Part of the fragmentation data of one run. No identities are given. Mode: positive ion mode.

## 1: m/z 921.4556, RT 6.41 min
(341.2324, 100.0), (148.9622, 98.6), (497.7032, 94.4), (168.0416, 83.1), (411.9498, 77.4), (757.9778, 77.4), (388.0190, 74.7), (670.8229, 73.2), (856.1097, 73.2), (895.1779, 71.8), (503.3603, 70.4), (627.8381, 70.4), (731.1935, 70.4), (835.1954, 70.4), (448.3590, 67.6), (610.8549, 67.6), (821.1113, 67.6), (135.0030, 66.2), (919.2651, 66.2), (647.3786, 64.8), (229.8764, 63.4), (754.7413, 62.0), (789.7902, 62.0), (810.7938, 62.0), (776.0240, 60.5), (859.1602, 60.5), (500.2165, 59.1), (738.9923, 59.1), (773.8880, 57.8), (628.5456, 54.9), (630.7853, 54.9), (692.2448, 54.9), (334.9493, 53.5), (600.0939, 53.5), (741.4910, 53.5), (779.0672, 52.1)

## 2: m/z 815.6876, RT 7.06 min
(184.0741, 100.0), (552.4127, 17.0), (226.9619, 16.2), (186.0780, 15.1), (673.0327, 14.7), (354.9128, 13.6), (380.7655, 13.4), (671.0590, 13.1), (265.2697, 12.9), (308.7599, 12.9), (702.8756, 12.9), (254.8960, 12.5), (409.1500, 12.5), (146.9840, 11.9), (437.1529, 11.9), (542.8763, 11.9), (628.5248, 11.6), (185.0761, 11.2), (204.0929, 11.2), (362.9486, 11.2), (420.9713, 11.2), (442.2131, 11.0), (569.2088, 11.0), (420.2863, 10.6), (461.2329, 10.6), (393.1178, 10.1), (567.9100, 10.1), (812.5613, 10.1), (812.6959, 9.9), (207.9916, 9.7), (244.8786, 9.7), (392.8538, 9.5), (423.9335, 9.5), (491.9232, 9.5), (538.9326, 9.5), (360.9715, 9.3)

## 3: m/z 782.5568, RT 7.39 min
(184.0729, 100.0), (599.5216, 13.1), (782.5589, 11.9), (723.4918, 11.3), (146.9790, 9.5), (514.4534, 9.3), (246.2177, 8.7), (520.3179, 8.7), (761.3839, 8.7), (339.2991, 8.3), (439.0288, 8.3), (125.9263, 8.0), (200.1474, 7.7), (239.2280, 7.7), (337.2700, 7.7), (540.4769, 7.7), (577.5063, 7.7), (527.8585, 7.4), (196.9514, 7.2), (384.9815, 6.9), (660.9570, 6.9), (396.9973, 6.8), (542.0098, 6.8), (601.4957, 6.8), (504.3541, 6.6), (599.4888, 6.6), (722.6487, 6.6), (725.4890, 6.6), (646.1031, 6.3), (484.8367, 6.2), (502.8195, 6.2), (471.3066, 6.0), (425.1289, 5.9), (435.9852, 5.9), (464.1100, 5.9), (478.3238, 5.9)

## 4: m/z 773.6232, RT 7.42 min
(184.0713, 100.0), (631.5732, 20.8), (632.5659, 17.2), (195.0025, 16.7), (272.0173, 16.0), (221.0740, 15.8), (510.3637, 15.8), (115.0154, 14.4), (185.0758, 14.4), (202.9840, 13.6), (301.1472, 13.4), (282.9509, 13.2), (685.0400, 12.9), (86.1003, 12.7), (280.2688, 12.7), (509.3403, 12.0), (135.0075, 11.7), (350.9505, 11.7), (633.5886, 11.5), (486.2653, 11.2), (410.8405, 11.0), (107.9678, 10.8), (407.3065, 10.8), (712.5320, 10.8), (773.6227, 10.8), (190.0609, 10.5), (629.5221, 10.5), (662.0111, 10.5), (152.0053, 10.3), (588.0724, 10.3), (562.7582, 10.0), (283.1281, 9.8), (473.9823, 9.8), (455.2203, 9.6), (697.5366, 9.6), (740.4783, 9.6)

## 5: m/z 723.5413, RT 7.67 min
(184.0720, 100.0), (664.4676, 20.6), (540.4714, 18.4), (190.0556, 15.9), (292.1093, 14.8), (559.7918, 14.1), (501.8851, 13.9), (295.0965, 13.5), (326.1849, 13.5), (490.3775, 13.5), (475.8890, 12.6), (535.0959, 12.6), (541.5021, 12.3), (705.1022, 12.3), (605.5651, 12.1), (104.1033, 11.9), (627.5242, 11.4), (199.0947, 11.0), (449.1127, 11.0), (581.5504, 11.0), (415.1555, 10.8), (579.5811, 10.5), (393.1497, 10.3), (428.9380, 10.3), (500.4813, 10.3), (578.5247, 9.9), (543.8777, 9.6), (259.1697, 9.4), (350.2920, 9.4), (542.4991, 9.2), (665.4596, 9.2), (721.6354, 9.2), (251.9943, 9.0), (463.8799, 9.0), (563.5393, 9.0), (573.9286, 9.0)

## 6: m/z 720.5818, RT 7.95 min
(184.0720, 100.0), (540.4744, 43.2), (664.4706, 42.2), (146.9797, 24.0), (665.4590, 19.7), (185.0857, 14.3), (161.1306, 13.1), (147.1190, 12.7), (339.2960, 11.5), (400.7576, 11.5), (319.2639, 11.1), (351.3491, 11.1), (414.9283, 11.1), (520.0557, 10.7), (466.1814, 10.2), (603.5235, 10.2), (151.1512, 10.0), (275.1145, 10.0), (541.4781, 10.0), (720.5905, 10.0), (577.5723, 9.8), (248.2780, 9.6), (606.6070, 9.6), (337.2831, 9.4), (135.0005, 9.2), (417.2924, 9.0), (483.3678, 9.0), (175.2026, 8.8), (518.4929, 8.8), (577.5156, 8.8), (235.0102, 8.6), (579.5067, 8.6), (576.4979, 8.4), (239.1580, 8.2), (527.9278, 8.0), (541.9597, 8.0)

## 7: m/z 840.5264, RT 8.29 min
(184.0737, 100.0), (124.9982, 13.8), (204.0853, 13.8), (626.8926, 13.8), (185.0787, 13.4), (578.5383, 13.4), (196.0715, 13.0), (370.9277, 13.0), (262.2516, 12.3), (441.3158, 12.3), (208.9986, 12.1), (184.1123, 11.9), (526.8605, 11.9), (121.1016, 11.7), (207.9911, 11.5), (656.5815, 11.5), (338.2648, 11.3), (339.2952, 11.3), (426.1680, 11.3), (755.8510, 11.1), (638.9952, 10.9), (705.4091, 10.9), (812.6125, 10.9), (684.6512, 10.6), (810.5908, 10.4), (173.0232, 10.2), (239.1242, 10.2), (463.2255, 10.2), (628.5262, 10.2), (838.6118, 10.2), (599.4810, 10.0), (659.6005, 10.0), (812.0006, 10.0), (184.0152, 9.8), (463.2811, 9.8), (500.3103, 9.8)

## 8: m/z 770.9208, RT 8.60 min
(184.0736, 100.0), (760.5850, 25.2), (768.5652, 23.6), (627.5276, 18.9), (631.5700, 18.2), (366.1432, 18.0), (520.4996, 17.1), (521.5032, 16.8), (629.5441, 16.1), (602.5262, 15.9), (141.0042, 15.6), (146.9843, 15.6), (265.2622, 14.7), (311.2557, 14.7), (449.2348, 14.7), (756.5582, 14.7), (676.6431, 14.5), (184.8087, 14.3), (164.0151, 14.0), (264.2599, 14.0), (655.5676, 14.0), (195.0032, 13.5), (578.9113, 13.5), (673.6055, 13.5), (713.2970, 13.5), (502.5087, 13.3), (675.6248, 13.1), (247.2456, 12.9), (441.2234, 12.6), (203.1825, 12.4), (522.5024, 12.4), (204.0818, 12.2), (579.5380, 12.2), (664.4489, 11.9), (362.3064, 11.7), (632.6538, 11.7)

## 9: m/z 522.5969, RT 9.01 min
(522.5972, 100.0), (270.3185, 5.7), (491.8310, 5.1), (520.3333, 4.5), (167.0098, 4.3), (254.2840, 4.0), (323.0044, 3.9), (520.7134, 3.9), (205.1053, 3.8), (294.3149, 3.8), (200.9867, 3.7), (147.0154, 3.6), (175.0291, 3.5), (310.1623, 3.5), (255.0549, 3.4), (489.4313, 3.3), (184.0716, 3.2), (476.1099, 3.2), (270.2793, 3.1), (162.1365, 3.0), (190.9225, 3.0), (423.2260, 3.0), (436.4967, 2.9), (138.0503, 2.8), (222.0742, 2.8), (284.1762, 2.7), (210.2070, 2.6), (519.2533, 2.6), (519.3444, 2.6), (180.9550, 2.5), (515.3610, 2.4), (282.2827, 2.3), (517.8143, 2.3), (239.1454, 2.1), (380.1183, 2.1), (446.9455, 2.1)

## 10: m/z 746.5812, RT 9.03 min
(184.0735, 100.0), (605.5485, 39.6), (606.5554, 13.3), (603.5361, 10.6), (361.2763, 7.0), (265.2528, 6.6), (185.0825, 4.7), (186.0783, 4.7), (339.2910, 4.7), (267.2763, 4.5), (308.2960, 4.4), (577.5149, 4.2), (742.5604, 4.1), (607.5550, 4.0), (53.9562, 3.5), (127.1475, 3.5), (109.1007, 3.4), (578.5414, 3.3), (744.5868, 3.1), (129.0543, 3.0), (104.1054, 3.0), (290.2979, 3.0), (604.5338, 3.0), (720.5305, 3.0), (123.1139, 2.9), (125.0034, 2.8), (95.0521, 2.7), (87.0957, 2.7), (183.8775, 2.7), (184.1077, 2.7), (121.0974, 2.6), (173.1303, 2.5), (405.2474, 2.5), (560.4882, 2.5), (148.1191, 2.5), (184.0204, 2.5)

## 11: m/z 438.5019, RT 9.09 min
(438.5005, 100.0), (214.2645, 16.2), (271.1824, 16.0), (173.9815, 12.4), (176.0602, 12.4), (86.0949, 12.0), (151.0439, 11.2), (384.1173, 11.2), (211.0873, 11.0), (251.1684, 10.8), (184.9250, 9.9), (381.1892, 9.3), (315.1222, 8.9), (167.0023, 7.6), (116.9789, 7.4), (378.7635, 7.2), (397.2639, 7.0), (140.9949, 6.5), (187.0450, 6.1), (296.9950, 5.7), (369.1648, 5.5)

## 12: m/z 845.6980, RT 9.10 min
(184.0731, 100.0), (661.6028, 14.2), (662.6170, 11.5), (701.4969, 11.1), (843.7211, 10.7), (146.9780, 10.5), (350.3481, 10.1), (109.0988, 9.7), (321.3136, 8.6), (684.4951, 8.4), (809.6005, 8.4), (185.0693, 8.3), (305.9831, 8.3), (554.7851, 7.9), (104.1075, 7.7), (265.2572, 7.7), (397.3590, 7.7), (765.5827, 7.7), (812.5954, 7.7), (334.2514, 7.6), (353.2900, 7.6), (619.2362, 7.5), (352.3267, 7.2), (648.3050, 7.2), (666.5671, 7.2), (785.5355, 7.1), (159.0759, 6.8), (790.5426, 6.6), (811.6663, 6.6), (238.8507, 6.5), (283.0322, 6.5), (292.3032, 6.5), (723.5037, 6.5), (352.2819, 6.4), (790.4669, 6.4), (134.0209, 6.2)

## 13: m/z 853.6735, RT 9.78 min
(184.0722, 100.0), (853.6761, 25.3), (794.5943, 20.9), (543.4927, 16.6), (164.0022, 14.8), (127.0891, 14.4), (579.5328, 14.4), (851.6639, 14.0), (808.0126, 12.9), (792.5801, 12.7), (222.0120, 12.5), (305.9775, 12.5), (795.6187, 12.3), (86.0911, 11.9), (591.5389, 11.9), (666.4849, 11.5), (850.6097, 11.5), (782.5561, 10.9), (107.0609, 10.7), (599.6017, 10.7), (851.6226, 10.7), (293.2007, 10.5), (790.5552, 10.5), (184.1120, 10.3), (577.5389, 10.3), (671.5022, 10.3), (476.8041, 10.1), (578.5111, 9.9), (794.4388, 9.9), (669.6027, 9.7), (712.6277, 9.6), (727.3011, 9.6), (205.1907, 9.4), (351.3716, 9.2), (725.5790, 9.2), (785.5607, 9.0)

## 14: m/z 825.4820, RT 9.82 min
(184.0729, 100.0), (305.9792, 94.5), (825.4919, 27.5), (306.9822, 27.2), (723.5436, 10.8), (86.1003, 8.5), (286.0120, 8.3), (540.4721, 8.2), (645.4745, 8.0), (769.4751, 8.0), (185.0766, 7.8), (685.6384, 7.7), (764.6025, 7.7), (104.1098, 7.5), (124.9957, 7.1), (707.5385, 6.9), (158.0917, 6.4), (342.9122, 6.1), (822.6672, 6.1), (124.9468, 6.0), (303.9860, 6.0), (125.1380, 5.9), (304.0484, 5.9), (453.9233, 5.9), (647.6813, 5.9), (624.5541, 5.8), (252.2402, 5.7), (303.7954, 5.6), (807.5583, 5.6), (587.0123, 5.5), (255.2262, 5.3), (363.3510, 5.3), (648.4698, 5.3), (680.3601, 5.3), (763.5344, 5.3), (766.5797, 5.3)

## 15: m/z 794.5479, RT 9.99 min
(725.5496, 100.0), (184.0742, 66.6), (666.4888, 56.9), (726.5591, 34.6), (542.4859, 34.2), (543.4960, 30.0), (606.5548, 29.2), (605.5566, 24.2), (146.9860, 23.5), (735.5236, 23.3), (186.0779, 22.7), (668.5037, 21.7), (667.4849, 21.2), (198.9744, 20.4), (791.6193, 19.0), (790.6277, 17.9), (86.0971, 15.6), (457.2334, 14.8), (666.5779, 14.8), (314.2761, 14.2), (727.5587, 14.0), (120.9641, 13.8), (560.5361, 13.8), (536.5938, 13.7), (354.3036, 13.5), (195.0003, 12.7), (123.1185, 12.5), (309.3198, 12.5), (736.5475, 11.5), (264.2644, 11.3), (507.3875, 11.3), (753.4924, 11.3), (263.2959, 11.2), (164.0052, 11.0), (181.0824, 11.0), (792.6544, 11.0)

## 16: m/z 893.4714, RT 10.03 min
(725.5554, 100.0), (726.5549, 71.5), (785.4977, 19.1), (673.6527, 18.1), (725.6709, 18.1), (727.5729, 16.6), (177.1686, 16.1), (578.5146, 14.6), (655.5934, 14.6), (830.5316, 14.6), (380.1729, 14.4), (576.5178, 14.1), (821.6300, 14.1), (854.5926, 13.4), (630.5658, 13.1), (823.5628, 13.1), (168.0777, 12.6), (830.5717, 12.6), (857.4949, 12.6), (591.4916, 12.4), (823.6370, 12.4), (834.6547, 11.9), (753.5351, 11.6), (567.5604, 11.4), (589.4915, 11.4), (766.5673, 11.4), (617.5207, 11.1), (744.5962, 11.1), (808.5824, 11.1), (457.1783, 10.9), (891.6946, 10.9), (434.2034, 10.6), (611.4498, 10.6), (592.3086, 10.4), (825.7435, 10.4), (306.2818, 10.2)

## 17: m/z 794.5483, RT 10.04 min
(725.5573, 100.0), (184.0735, 90.3), (666.4815, 65.8), (605.5526, 52.2), (726.5575, 34.0), (667.4853, 31.8), (146.9813, 27.6), (727.5464, 26.8), (542.4943, 26.1), (735.5266, 25.7), (606.5535, 21.9), (164.0107, 19.5), (651.5392, 19.5), (655.5652, 18.1), (607.5471, 17.8), (482.3856, 15.7), (756.5503, 15.7), (386.2708, 15.2), (109.1070, 15.0), (754.5013, 15.0), (341.3133, 14.7), (783.5793, 14.5), (543.4896, 14.3), (185.0755, 14.0), (184.1041, 13.5), (376.2181, 13.5), (668.4733, 13.5), (213.1079, 13.3), (791.5121, 13.3), (575.5206, 13.1), (734.5842, 13.1), (186.0816, 12.8), (537.5960, 12.8), (337.2928, 12.6), (544.4344, 12.6), (593.5526, 12.6)

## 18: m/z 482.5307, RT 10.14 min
(482.5312, 100.0), (464.5201, 16.7), (118.0847, 16.2), (436.0622, 15.6), (226.8940, 15.0), (281.0925, 15.0), (480.5606, 13.9), (236.1216, 13.2), (254.0503, 12.8), (191.1292, 12.2), (258.2806, 12.2), (480.5148, 12.0), (149.0645, 11.7), (238.8389, 11.7), (226.2475, 11.1), (441.2892, 10.5), (353.8962, 10.3), (141.1227, 10.0), (281.0458, 9.8), (282.3203, 9.8), (196.8660, 9.0), (245.2592, 8.5), (336.9615, 8.1), (254.2814, 7.9), (255.2939, 7.7), (307.1076, 7.7), (312.8368, 7.7), (257.2638, 7.3), (366.4016, 7.3), (302.8238, 6.8), (236.2041, 6.6), (428.1778, 6.4), (403.8571, 5.8), (443.2731, 5.3), (175.0954, 5.1)

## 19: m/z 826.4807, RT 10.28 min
(184.0728, 100.0), (305.9798, 83.4), (767.5789, 18.8), (537.5764, 16.4), (826.4927, 16.4), (145.0718, 16.2), (146.9834, 14.3), (151.1829, 13.9), (288.1978, 12.7), (303.9857, 12.5), (176.9937, 12.3), (601.5205, 12.1), (643.6048, 12.1), (235.0344, 11.9), (255.7853, 11.9), (645.4822, 11.9), (724.5474, 11.9), (766.5777, 11.9), (366.2136, 11.7), (266.2644, 11.5), (243.1736, 11.3), (666.4731, 11.3), (738.9910, 11.1), (822.5892, 11.1), (66.9304, 10.9), (226.0075, 10.7), (307.9772, 10.7), (185.0679, 10.5), (623.4019, 10.5), (787.5447, 10.5), (165.1165, 10.2), (174.0126, 10.2), (768.4738, 10.2), (132.0990, 10.0), (648.6172, 10.0), (646.4927, 9.8)

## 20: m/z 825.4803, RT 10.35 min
(305.9823, 100.0), (184.0737, 92.9), (306.9804, 51.1), (825.4826, 44.8), (86.0960, 35.6), (206.0506, 22.9), (648.4720, 21.4), (726.5617, 20.9), (672.6619, 19.1), (725.5424, 18.8), (768.5052, 18.1), (80.9701, 17.6), (688.5621, 16.8), (530.2738, 16.0), (687.6160, 16.0), (164.0201, 15.8), (660.9890, 15.8), (146.9431, 15.3), (245.2148, 15.3), (279.8499, 15.3), (568.9816, 15.3), (185.0708, 15.0), (449.3611, 15.0), (757.6381, 14.8), (109.0737, 14.5), (216.9204, 14.5), (587.3210, 14.2), (723.5407, 14.2), (267.7817, 14.0), (667.5213, 14.0), (286.0089, 13.2), (540.4616, 13.2), (190.9693, 13.0), (289.9836, 13.0), (764.5938, 13.0), (344.8552, 12.7)

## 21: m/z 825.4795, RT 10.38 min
(305.9791, 100.0), (184.0728, 71.6), (825.4799, 39.6), (86.0948, 28.4), (306.9805, 22.6), (756.5457, 18.4), (185.0786, 17.9), (208.1312, 16.9), (725.5698, 16.7), (186.0727, 16.2), (726.5690, 16.2), (669.5202, 15.9), (289.9751, 15.4), (558.5455, 15.4), (206.0570, 15.2), (605.3248, 15.2), (642.5747, 15.2), (721.4317, 14.9), (766.5635, 14.7), (306.0345, 14.4), (638.9136, 14.4), (435.6911, 14.2), (124.0861, 13.9), (458.1004, 13.9), (597.2236, 13.7), (102.0889, 13.2), (791.5109, 13.2), (300.7920, 12.9), (524.6169, 12.9), (386.9777, 12.7), (708.4943, 12.7), (666.4881, 12.4), (765.5978, 12.4), (281.1914, 12.2), (513.1338, 12.2), (566.5608, 12.2)

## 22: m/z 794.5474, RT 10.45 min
(725.5561, 100.0), (666.4774, 71.7), (667.4813, 38.3), (726.5524, 35.0), (457.2310, 30.1), (146.9781, 26.3), (542.4871, 25.0), (260.1656, 23.5), (184.0761, 22.7), (536.5812, 22.2), (727.5800, 21.4), (792.4681, 21.4), (247.0139, 21.2), (655.5206, 20.7), (791.5353, 19.4), (283.2684, 18.9), (633.5165, 18.9), (87.0955, 17.9), (543.4865, 17.9), (360.0088, 17.6), (476.8817, 17.6), (216.9863, 17.3), (337.2719, 17.3), (496.4170, 17.1), (653.9590, 17.1), (607.5533, 16.8), (461.3564, 16.6), (147.1237, 16.1), (543.7886, 16.1), (556.5221, 16.1), (352.2847, 15.8), (792.5494, 15.8), (222.0147, 15.6), (270.8151, 14.8), (654.5424, 14.8), (605.5446, 14.0)

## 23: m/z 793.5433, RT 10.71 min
(184.0715, 100.0), (725.5599, 61.0), (666.4890, 47.7), (605.5533, 26.1), (164.0125, 23.3), (667.4861, 22.7), (260.1615, 20.1), (791.5330, 20.1), (185.0802, 19.5), (226.9621, 17.1), (146.9850, 16.9), (543.4881, 15.1), (86.0967, 14.7), (134.1105, 13.9), (542.4793, 13.7), (606.5522, 13.7), (122.0815, 13.3), (649.4030, 13.1), (216.9233, 12.9), (167.9782, 12.3), (604.5282, 12.3), (666.6021, 12.1), (673.6624, 12.1), (508.2733, 11.9), (186.0782, 11.7), (790.6185, 11.7), (458.2352, 11.5), (668.4893, 11.3), (733.4686, 11.1), (95.0869, 10.9), (188.0711, 10.7), (342.3016, 10.5), (259.1699, 10.3), (559.5140, 10.1), (751.5222, 10.1), (744.5141, 9.9)

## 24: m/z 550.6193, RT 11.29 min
(550.6199, 100.0), (268.2907, 20.5), (265.2690, 17.9), (254.2750, 14.9), (282.3085, 14.9), (282.2729, 14.5), (270.3078, 14.3), (183.1053, 13.7), (548.5482, 13.6), (215.1241, 12.2), (355.1189, 11.7), (156.1789, 11.3), (264.2675, 11.1), (323.0474, 11.1), (547.4053, 10.9), (162.0538, 10.7), (471.0737, 10.7), (177.0687, 10.5), (296.2588, 10.4), (408.1091, 10.4), (530.5656, 10.0), (127.1550, 9.8), (518.5101, 9.6), (104.0069, 9.4), (255.9673, 9.2), (534.5559, 9.2), (162.9965, 9.0), (252.2598, 9.0), (482.2097, 8.9), (226.2504, 8.7), (161.0759, 8.3), (168.9919, 8.3), (296.0022, 8.3), (211.0241, 8.1), (298.3496, 8.1), (452.4757, 7.9)

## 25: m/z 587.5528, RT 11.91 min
(587.5530, 100.0), (158.9661, 23.9), (216.9214, 17.0), (354.9783, 16.4), (312.0396, 14.0), (209.1171, 13.2), (158.0201, 13.0), (255.2275, 12.4), (555.7378, 12.2), (399.1693, 12.0), (542.4299, 12.0), (233.0256, 11.8), (585.4175, 11.4), (230.9848, 11.2), (297.2838, 11.2), (332.8801, 11.2), (388.7139, 11.0), (544.1768, 11.0), (120.9863, 10.4), (176.0635, 10.2), (226.9508, 10.0), (338.0721, 9.8), (450.8519, 9.8), (419.0058, 9.6), (363.3681, 9.4), (584.5609, 9.4), (427.0356, 9.2), (90.9786, 9.0), (132.9855, 9.0), (216.1024, 9.0), (417.0590, 9.0), (382.9040, 8.6), (341.2154, 8.4), (346.8271, 8.4), (481.4709, 8.4), (405.0890, 8.2)

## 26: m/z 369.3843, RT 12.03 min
(324.3278, 100.0), (325.3250, 53.4), (302.0183, 38.8), (162.9943, 38.2), (176.0594, 34.0), (326.3401, 33.0), (233.9578, 32.5), (236.9930, 32.5), (236.1399, 31.9), (227.1245, 29.3), (367.2278, 29.3), (369.3833, 29.3), (156.1314, 28.8), (171.0653, 28.3), (104.0063, 27.2), (134.0212, 27.2), (148.0179, 27.2), (349.1405, 27.2), (342.1556, 26.7), (179.1085, 26.2), (203.0726, 26.2), (309.2048, 25.7), (213.1171, 25.1), (233.0705, 24.6), (168.0111, 24.1), (225.0681, 23.6), (247.2494, 23.6), (255.1287, 21.5), (310.1808, 20.4), (158.0149, 19.9), (326.2181, 19.9), (347.2154, 19.9), (367.1477, 19.9), (232.9555, 18.9), (285.1061, 18.9), (230.1423, 18.3)

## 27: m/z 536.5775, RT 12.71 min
(536.5803, 100.0), (282.2789, 93.8), (282.3097, 39.0), (534.5520, 31.9), (299.3048, 24.4), (264.2720, 24.2), (284.2947, 20.7), (193.0052, 20.0), (254.2872, 19.8), (105.0040, 18.0), (272.9665, 17.0), (372.1581, 17.0), (270.3106, 16.5), (534.3340, 16.1), (217.9498, 15.8), (205.0062, 15.1), (281.2927, 15.1), (184.8847, 14.8), (215.1241, 14.8), (104.0042, 14.6), (201.0549, 14.6), (270.9765, 14.6), (462.4690, 14.6), (94.9903, 14.3), (145.9356, 14.3), (171.0210, 14.3), (256.2666, 14.3), (281.3457, 14.3), (135.0056, 14.1), (162.0496, 14.1), (254.2498, 13.8), (492.5522, 13.8), (227.0286, 13.6), (283.2795, 13.6), (311.2985, 13.6), (447.5100, 13.6)

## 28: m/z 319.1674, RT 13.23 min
(319.1663, 100.0), (213.1127, 20.5), (279.1467, 17.7), (236.1049, 13.7), (237.1117, 11.9), (238.1093, 11.7), (262.1116, 9.7), (175.1086, 9.6), (194.1116, 8.5), (196.0869, 8.4), (244.1118, 8.4), (302.1357, 8.4), (252.1276, 8.1), (238.1543, 8.0), (172.1252, 7.9), (233.8578, 7.6), (315.7796, 7.6), (199.1149, 7.2), (101.0715, 7.1), (275.1419, 7.1), (214.1123, 6.9), (304.1329, 6.9), (136.0911, 6.8), (246.0881, 6.8), (258.1669, 6.8), (261.1158, 6.8), (151.0125, 6.7), (104.0469, 6.5), (174.0999, 6.5), (239.1093, 6.5), (197.0976, 6.3), (212.1041, 6.3), (218.1056, 6.3), (250.1210, 6.1), (259.1484, 6.0), (195.0794, 5.9)

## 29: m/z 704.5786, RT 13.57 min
(184.0743, 100.0), (230.8889, 17.2), (555.3837, 13.1), (498.1375, 12.2), (184.1120, 10.9), (185.0747, 10.8), (490.7910, 10.6), (512.7963, 10.3), (60.9970, 9.9), (394.8304, 9.8), (214.9223, 9.6), (331.8456, 9.6), (428.8553, 9.1), (248.9111, 8.9), (302.9404, 8.9), (483.8050, 8.3), (535.6981, 8.3), (197.1582, 8.1), (526.7957, 8.1), (357.8513, 7.8), (485.8535, 7.6), (340.8980, 7.5), (489.8314, 7.5), (60.0629, 7.3), (396.8593, 7.3), (452.8399, 7.3), (143.9989, 7.1), (433.7971, 7.0), (484.8112, 7.0), (242.9383, 6.8), (302.8988, 6.8), (304.9470, 6.8), (544.9256, 6.8), (695.6585, 6.8), (548.7979, 6.5), (515.0585, 6.3)

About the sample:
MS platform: maXis
Run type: blank
Study: 3D WinCF Tubes
Keywords: cystic fibrosis
